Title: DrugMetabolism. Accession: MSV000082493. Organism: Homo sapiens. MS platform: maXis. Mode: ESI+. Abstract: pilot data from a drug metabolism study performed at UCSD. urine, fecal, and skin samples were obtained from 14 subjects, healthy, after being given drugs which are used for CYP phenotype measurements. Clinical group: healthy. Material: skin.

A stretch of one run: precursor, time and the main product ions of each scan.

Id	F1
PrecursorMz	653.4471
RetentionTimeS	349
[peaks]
89.0538 , 81; 133.0823 , 100; 144.0738 , 36; 166.0873 , 48; 177.1096 , 73; 188.1013 , 54; 210.1153 , 40; 221.1372 , 31
232.1284 , 35; 254.1420 , 37; 276.1552 , 24; 358.2702 , 21; 527.3063 , 31; 653.4464 , 65
//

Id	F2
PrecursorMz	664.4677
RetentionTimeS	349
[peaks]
89.0541 , 58; 117.0864 , 13; 124.0760 , 16; 133.0822 , 100; 146.0901 , 11; 155.0960 , 29; 177.1098 , 89; 199.1237 , 36
221.1368 , 53; 243.1503 , 31; 265.1647 , 22; 341.3423 , 13; 538.3284 , 13; 661.9620 , 12
//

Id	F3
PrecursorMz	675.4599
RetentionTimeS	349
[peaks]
89.0539 , 67; 117.0865 , 17; 133.0820 , 100; 144.0732 , 24; 166.0872 , 32; 177.1097 , 64; 188.1012 , 31; 199.1237 , 17
210.1150 , 20; 221.1371 , 32; 232.1280 , 20; 254.1416 , 19; 265.1652 , 17; 675.4600 , 38
//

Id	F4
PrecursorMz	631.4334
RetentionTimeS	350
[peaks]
89.0538 , 81; 133.0820 , 100; 144.0733 , 47; 166.0875 , 48; 177.1094 , 77; 188.1011 , 50; 210.1145 , 46; 221.1368 , 33
232.1289 , 44; 254.1413 , 40; 336.2574 , 21; 377.2140 , 23; 505.2926 , 36; 631.4333 , 55
//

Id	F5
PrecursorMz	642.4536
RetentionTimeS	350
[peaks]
85.0948 , 9; 89.0537 , 56; 117.0863 , 10; 124.0766 , 14; 133.0821 , 100; 146.0905 , 12; 155.0967 , 30; 177.1102 , 78
199.1237 , 32; 221.1376 , 43; 243.1507 , 24; 265.1646 , 18; 341.3428 , 12; 516.3148 , 10
//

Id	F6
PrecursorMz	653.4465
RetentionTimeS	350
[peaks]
89.0539 , 78; 133.0820 , 100; 144.0739 , 24; 166.0870 , 39; 177.1100 , 70; 188.1011 , 40; 210.1153 , 32; 221.1372 , 38
232.1285 , 33; 254.1410 , 28; 276.1553 , 20; 527.3062 , 21; 620.4445 , 20; 653.4451 , 41
//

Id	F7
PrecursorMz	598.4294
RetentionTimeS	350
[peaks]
85.0947 , 8; 89.0539 , 61; 102.0623 , 13; 124.0765 , 17; 133.0820 , 100; 146.0906 , 13; 155.0959 , 33; 177.1098 , 88
199.1238 , 37; 221.1367 , 46; 243.1504 , 28; 265.1638 , 20; 341.3413 , 8; 472.2879 , 13
//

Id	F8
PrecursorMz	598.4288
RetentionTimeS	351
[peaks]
85.0954 , 10; 89.0538 , 64; 102.0625 , 10; 124.0768 , 17; 133.0820 , 100; 146.0907 , 12; 155.0962 , 34; 177.1099 , 93
199.1237 , 45; 221.1371 , 58; 243.1505 , 29; 265.1640 , 19; 341.3413 , 9; 472.2888 , 15
//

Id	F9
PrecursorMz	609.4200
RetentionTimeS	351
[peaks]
89.0538 , 88; 133.0820 , 100; 144.0734 , 38; 166.0875 , 53; 177.1093 , 60; 188.1012 , 48; 210.1140 , 44; 221.1371 , 30
232.1283 , 40; 254.1415 , 33; 276.1558 , 23; 483.2794 , 32; 483.7811 , 19; 609.4208 , 48
//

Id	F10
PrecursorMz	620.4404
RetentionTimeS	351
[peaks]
89.0537 , 71; 124.0765 , 15; 133.0820 , 100; 146.0908 , 11; 155.0959 , 34; 177.1096 , 100; 199.1237 , 40; 221.1370 , 51
243.1503 , 32; 265.1635 , 20; 341.3426 , 10; 494.3013 , 12; 587.4075 , 11; 617.9342 , 10
//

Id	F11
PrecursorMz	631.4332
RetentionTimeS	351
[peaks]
89.0538 , 75; 133.0820 , 100; 144.0730 , 27; 155.0963 , 18; 166.0868 , 36; 177.1095 , 76; 188.1017 , 38; 210.1143 , 30
221.1370 , 29; 232.1275 , 31; 254.1415 , 26; 276.1550 , 19; 505.2927 , 21; 631.4328 , 39
//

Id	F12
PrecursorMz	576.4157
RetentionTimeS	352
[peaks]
85.0950 , 9; 89.0538 , 77; 102.0624 , 12; 117.0863 , 8; 124.0766 , 18; 133.0820 , 100; 146.0907 , 13; 155.0961 , 40
177.1096 , 97; 199.1234 , 46; 221.1372 , 60; 243.1509 , 31; 265.1639 , 19; 450.2750 , 15
//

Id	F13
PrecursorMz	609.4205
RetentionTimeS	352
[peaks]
89.0538 , 88; 133.0817 , 100; 144.0737 , 32; 166.0866 , 44; 177.1094 , 76; 188.1012 , 34; 199.1233 , 21; 210.1146 , 32
221.1374 , 37; 232.1272 , 30; 254.1420 , 27; 276.1543 , 20; 483.2796 , 29; 609.4210 , 44
//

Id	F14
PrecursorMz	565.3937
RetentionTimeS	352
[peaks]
89.0537 , 93; 133.0815 , 100; 144.0731 , 46; 166.0874 , 55; 177.1096 , 60; 188.1009 , 61; 210.1142 , 48; 221.1367 , 21
232.1281 , 38; 254.1410 , 26; 276.1547 , 19; 439.2529 , 37; 439.7556 , 19; 565.3932 , 32
//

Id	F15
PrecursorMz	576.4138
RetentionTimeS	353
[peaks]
85.0949 , 11; 89.0535 , 60; 102.0622 , 13; 117.0858 , 8; 124.0765 , 17; 133.0819 , 100; 146.0911 , 9; 155.0960 , 36
177.1092 , 86; 199.1237 , 34; 221.1367 , 41; 243.1513 , 19; 265.1631 , 14; 450.2740 , 10
//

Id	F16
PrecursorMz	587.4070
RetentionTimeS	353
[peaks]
85.0954 , 18; 89.0538 , 83; 133.0818 , 100; 144.0730 , 24; 166.0878 , 45; 177.1099 , 66; 188.1009 , 44; 199.1232 , 16
210.1149 , 38; 221.1372 , 26; 232.1280 , 35; 254.1422 , 24; 461.2660 , 27; 587.4067 , 31
//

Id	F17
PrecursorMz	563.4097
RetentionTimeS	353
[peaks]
89.0536 , 80; 133.0817 , 100; 144.0730 , 34; 155.0972 , 16; 166.0874 , 55; 177.1100 , 67; 188.1006 , 44; 210.1143 , 38
221.1366 , 34; 232.1280 , 29; 254.1420 , 27; 377.2154 , 18; 439.2528 , 33; 560.3469 , 17
//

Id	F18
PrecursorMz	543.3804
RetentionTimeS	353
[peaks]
89.0537 , 100; 133.0820 , 93; 144.0735 , 52; 166.0872 , 83; 177.1100 , 60; 188.1013 , 82; 210.1142 , 64; 221.1371 , 25
232.1280 , 55; 254.1402 , 34; 276.1544 , 19; 417.2382 , 50; 417.7410 , 24; 543.3795 , 48
//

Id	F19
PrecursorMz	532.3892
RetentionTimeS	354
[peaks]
80.0480 , 9; 85.0951 , 11; 87.0379 , 7; 89.0537 , 75; 102.0628 , 17; 124.0765 , 22; 133.0819 , 100; 146.0906 , 15
155.0959 , 39; 177.1097 , 79; 199.1234 , 29; 221.1370 , 31; 243.1503 , 11; 265.1638 , 8
//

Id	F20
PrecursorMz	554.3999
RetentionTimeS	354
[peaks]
87.0388 , 9; 89.0538 , 72; 102.0624 , 14; 124.0762 , 17; 133.0818 , 100; 146.0899 , 13; 155.0964 , 31; 177.1092 , 86
188.1004 , 10; 199.1237 , 30; 221.1368 , 32; 243.1495 , 16; 265.1649 , 12; 521.3680 , 9
//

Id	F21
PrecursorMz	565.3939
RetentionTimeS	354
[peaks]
89.0532 , 79; 133.0821 , 100; 144.0724 , 23; 166.0869 , 38; 177.1096 , 57; 188.1015 , 37; 210.1144 , 29; 221.1363 , 29
232.1303 , 23; 243.1496 , 15; 254.1418 , 17; 377.2152 , 15; 439.2536 , 20; 565.3920 , 22
//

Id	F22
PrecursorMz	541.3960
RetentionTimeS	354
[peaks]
85.0943 , 22; 89.0534 , 92; 133.0819 , 100; 144.0733 , 39; 166.0872 , 50; 177.1103 , 85; 188.1013 , 56; 210.1147 , 45
221.1363 , 31; 232.1271 , 36; 254.1418 , 28; 417.2383 , 29; 538.8390 , 22; 539.3307 , 24
//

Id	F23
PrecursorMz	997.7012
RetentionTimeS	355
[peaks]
993.7482 , 3; 994.7524 , 1; 997.7010 , 100
//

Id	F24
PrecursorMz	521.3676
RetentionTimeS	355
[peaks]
85.0952 , 19; 89.0539 , 100; 133.0818 , 94; 144.0732 , 52; 166.0876 , 59; 177.1097 , 69; 188.1011 , 74; 199.1225 , 15
210.1148 , 45; 221.1371 , 25; 232.1283 , 34; 254.1422 , 21; 395.2287 , 30; 521.3661 , 19
//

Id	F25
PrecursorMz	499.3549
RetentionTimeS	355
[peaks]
85.0945 , 22; 89.0537 , 100; 133.0819 , 70; 144.0732 , 57; 166.0871 , 52; 177.1093 , 49; 188.1010 , 47; 210.1160 , 41
221.1367 , 22; 232.1281 , 22; 373.2139 , 46; 377.2154 , 16; 481.2615 , 18; 499.3593 , 17
//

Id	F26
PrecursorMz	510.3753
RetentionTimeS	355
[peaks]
80.0482 , 10; 85.0951 , 10; 89.0539 , 76; 102.0619 , 16; 124.0766 , 20; 133.0815 , 100; 146.0906 , 11; 155.0956 , 34
177.1098 , 71; 199.1233 , 21; 221.1369 , 23; 243.1515 , 9; 265.1643 , 8; 384.2365 , 7
//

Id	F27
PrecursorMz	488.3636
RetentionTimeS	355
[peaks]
80.0481 , 10; 85.0947 , 12; 89.0538 , 80; 102.0624 , 15; 124.0767 , 20; 133.0819 , 100; 146.0906 , 15; 155.0962 , 36
177.1098 , 67; 199.1237 , 23; 221.1370 , 26; 243.1514 , 6; 265.1624 , 6; 362.2231 , 7
//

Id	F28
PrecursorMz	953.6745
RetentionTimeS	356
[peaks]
949.7222 , 3; 950.7256 , 2; 953.6743 , 100
//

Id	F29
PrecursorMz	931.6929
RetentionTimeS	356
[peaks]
89.0537 , 26; 117.0863 , 8; 131.0660 , 6; 133.0818 , 50; 175.0945 , 7; 177.1091 , 43; 221.1374 , 14; 253.2867 , 6
265.1633 , 9; 309.1893 , 6; 341.3409 , 19; 385.3680 , 14; 679.4109 , 6; 931.6921 , 100
//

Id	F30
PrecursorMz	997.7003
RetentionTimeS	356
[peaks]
133.0818 , 1; 177.1076 , 1; 933.6974 , 1; 934.7039 , 1; 993.7490 , 3; 994.7516 , 1; 995.6686 , 1; 997.7004 , 100
//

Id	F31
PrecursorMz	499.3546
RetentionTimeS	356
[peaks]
85.0950 , 30; 89.0534 , 100; 133.0822 , 85; 144.0731 , 53; 166.0871 , 77; 177.1113 , 62; 188.1005 , 64; 210.1157 , 34
221.1369 , 23; 232.1277 , 32; 254.1370 , 14; 373.2116 , 41; 373.7166 , 15; 481.2622 , 25
//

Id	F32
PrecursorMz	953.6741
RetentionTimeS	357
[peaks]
133.0812 , 1; 889.6716 , 1; 949.6486 , 1; 949.7203 , 3; 950.7216 , 1; 951.6394 , 1; 953.6744 , 100
//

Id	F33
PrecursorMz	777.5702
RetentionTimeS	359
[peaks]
773.6165 , 2; 774.6205 , 1; 775.5322 , 1; 777.5703 , 100
//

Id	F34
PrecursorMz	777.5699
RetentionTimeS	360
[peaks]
773.6170 , 1; 774.6179 , 1; 775.5338 , 2; 777.5701 , 100
//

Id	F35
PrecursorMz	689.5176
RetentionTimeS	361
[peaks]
687.4816 , 1; 689.5179 , 100
//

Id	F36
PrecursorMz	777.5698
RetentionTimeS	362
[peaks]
133.0804 , 1; 713.5649 , 1; 773.5401 , 4; 773.6157 , 2; 774.5419 , 4; 775.0114 , 1; 775.5358 , 5; 777.5692 , 100
//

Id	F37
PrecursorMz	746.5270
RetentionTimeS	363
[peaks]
117.0862 , 74; 175.1299 , 73; 186.1222 , 100; 215.1435 , 87; 233.1752 , 48; 244.1627 , 64; 273.1855 , 64; 302.2068 , 33
389.2489 , 51; 447.2940 , 47; 505.3363 , 47; 563.3765 , 40; 621.4185 , 43; 679.4548 , 33
//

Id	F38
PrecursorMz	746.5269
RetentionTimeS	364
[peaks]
117.0864 , 73; 157.0999 , 39; 175.1300 , 75; 186.1211 , 90; 215.1438 , 100; 233.1735 , 41; 244.1642 , 98; 273.1849 , 83
302.2067 , 47; 389.2504 , 51; 447.2926 , 51; 505.3343 , 46; 563.3776 , 40; 621.4168 , 39
//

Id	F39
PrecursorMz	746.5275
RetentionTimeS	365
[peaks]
99.0747 , 61; 117.0860 , 82; 175.1310 , 71; 186.1210 , 100; 215.1420 , 92; 233.1744 , 63; 244.1647 , 79; 273.1868 , 99
302.2065 , 51; 389.2532 , 51; 447.2933 , 67; 505.3349 , 55; 621.4175 , 50; 679.4637 , 52
//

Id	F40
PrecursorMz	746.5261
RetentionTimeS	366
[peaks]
117.0869 , 79; 175.1307 , 68; 186.1217 , 100; 215.1430 , 96; 233.1724 , 58; 244.1648 , 86; 273.1854 , 72; 302.2079 , 45
389.2516 , 41; 447.2935 , 41; 505.3335 , 39; 563.3800 , 36; 621.4158 , 39; 679.4587 , 35
//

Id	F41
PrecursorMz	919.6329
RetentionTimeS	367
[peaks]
227.1992 , 2; 228.2030 , 1; 309.2792 , 1; 915.6794 , 1; 917.6857 , 1; 919.6332 , 100
//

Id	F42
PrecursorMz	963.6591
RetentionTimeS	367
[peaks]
177.1091 , 1; 227.1987 , 3; 228.2028 , 1; 309.2807 , 1; 959.7001 , 2; 960.6963 , 2; 961.6614 , 1; 961.7122 , 1
961.7340 , 1; 963.6594 , 100
//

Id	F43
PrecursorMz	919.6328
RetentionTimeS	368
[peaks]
227.1993 , 1; 228.2034 , 1; 915.6780 , 1; 916.6807 , 1; 917.6819 , 1; 919.6328 , 100
//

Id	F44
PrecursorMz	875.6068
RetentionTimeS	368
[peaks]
227.2004 , 2; 228.2024 , 1; 309.2822 , 1; 429.3717 , 2; 430.3717 , 1; 871.6554 , 1; 872.6664 , 1; 873.6531 , 1
874.0801 , 1; 875.6066 , 100
//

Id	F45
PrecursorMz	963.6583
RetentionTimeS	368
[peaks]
133.0836 , 1; 227.1992 , 3; 228.2041 , 2; 877.5900 , 1; 959.7012 , 3; 960.6962 , 2; 961.6390 , 1; 961.7125 , 2
963.6586 , 100
//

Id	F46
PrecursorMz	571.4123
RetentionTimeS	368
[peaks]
81.0257 , 50; 115.1080 , 71; 117.0851 , 48; 133.0788 , 15; 173.1497 , 100; 185.1327 , 67; 214.1553 , 34; 231.1968 , 19
243.1774 , 22; 272.1942 , 16; 371.2432 , 16; 493.4052 , 21; 552.4906 , 17; 569.4462 , 25
//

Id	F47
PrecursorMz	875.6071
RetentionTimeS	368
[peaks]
227.1996 , 2; 228.2042 , 1; 429.3740 , 1; 871.6507 , 1; 875.6066 , 100
//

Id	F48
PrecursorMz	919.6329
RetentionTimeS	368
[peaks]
227.2008 , 2; 228.2029 , 1; 915.6816 , 1; 916.6809 , 1; 917.6848 , 1; 919.6331 , 100
//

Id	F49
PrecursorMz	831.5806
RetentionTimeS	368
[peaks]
133.0836 , 1; 227.1984 , 2; 228.2027 , 1; 309.2782 , 1; 775.5346 , 1; 827.6252 , 1; 828.6122 , 1; 828.6418 , 1
829.5479 , 1; 831.5807 , 100
//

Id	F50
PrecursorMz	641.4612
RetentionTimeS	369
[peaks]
85.0963 , 1; 117.0854 , 1; 133.0811 , 2; 171.1346 , 1; 177.1062 , 2; 227.2010 , 1; 273.2435 , 2; 339.3282 , 1
371.2198 , 2; 503.3052 , 2; 559.4195 , 24; 560.4203 , 9; 561.4276 , 2; 641.4608 , 100
//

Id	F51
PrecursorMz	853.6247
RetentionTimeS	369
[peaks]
89.0532 , 3; 133.0823 , 5; 145.0827 , 2; 189.1082 , 3; 199.1683 , 4; 227.1988 , 100; 228.2023 , 15; 255.2322 , 4
271.2255 , 2; 327.2529 , 2; 433.3112 , 2; 849.5815 , 3; 850.5927 , 3; 853.6221 , 13
//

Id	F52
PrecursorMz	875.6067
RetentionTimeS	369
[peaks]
227.1993 , 1; 228.2036 , 1; 429.3741 , 1; 871.6564 , 1; 872.6563 , 1; 875.6066 , 100
//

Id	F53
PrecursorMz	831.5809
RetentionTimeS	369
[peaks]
227.1987 , 1; 827.6221 , 1; 828.6320 , 1; 831.5808 , 100
//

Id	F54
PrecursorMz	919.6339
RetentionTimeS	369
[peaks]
227.2010 , 3; 228.2043 , 2; 255.2292 , 1; 915.6780 , 2; 916.6774 , 1; 917.6959 , 1; 919.6326 , 100
//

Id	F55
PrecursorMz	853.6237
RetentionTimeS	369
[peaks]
133.0815 , 7; 145.0821 , 2; 177.1101 , 4; 189.1103 , 3; 199.1680 , 4; 227.2001 , 100; 228.2017 , 14; 255.2308 , 7
283.2614 , 3; 359.2777 , 3; 371.2791 , 2; 833.5768 , 2; 853.6223 , 10
//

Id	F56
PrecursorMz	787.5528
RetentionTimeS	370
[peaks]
99.0764 , 1; 133.0805 , 1; 177.1081 , 1; 227.1978 , 2; 309.2842 , 1; 459.2725 , 1; 587.3754 , 1; 731.5085 , 1
783.5870 , 1; 784.5710 , 1; 785.5341 , 3; 785.5956 , 1; 786.0325 , 2; 787.5535 , 100
//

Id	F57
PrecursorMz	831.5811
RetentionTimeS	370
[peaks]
227.1994 , 1; 228.2025 , 1; 827.6282 , 1; 828.6274 , 1; 831.5803 , 100
//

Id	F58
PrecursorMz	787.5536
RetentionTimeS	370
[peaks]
117.0872 , 1; 227.2006 , 1; 228.1997 , 1; 587.3751 , 1; 783.5922 , 1; 784.5770 , 1; 785.5331 , 2; 786.0355 , 2
787.5543 , 100
//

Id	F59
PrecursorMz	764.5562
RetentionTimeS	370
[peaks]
108.0808 , 19; 115.0703 , 9; 117.0864 , 26; 137.1027 , 12; 166.1259 , 9; 175.1311 , 33; 204.1519 , 14; 227.1996 , 100
228.2022 , 12; 233.1734 , 31; 262.1959 , 10; 291.2180 , 13; 349.2578 , 9; 761.5486 , 8
//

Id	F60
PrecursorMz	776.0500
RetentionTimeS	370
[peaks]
115.0725 , 46; 117.0855 , 82; 175.1303 , 79; 186.1213 , 100; 215.1438 , 76; 233.1731 , 67; 244.1641 , 92; 273.1855 , 75
302.2082 , 56; 389.2568 , 48; 447.2956 , 80; 505.3334 , 60; 621.4192 , 44; 737.5000 , 44
//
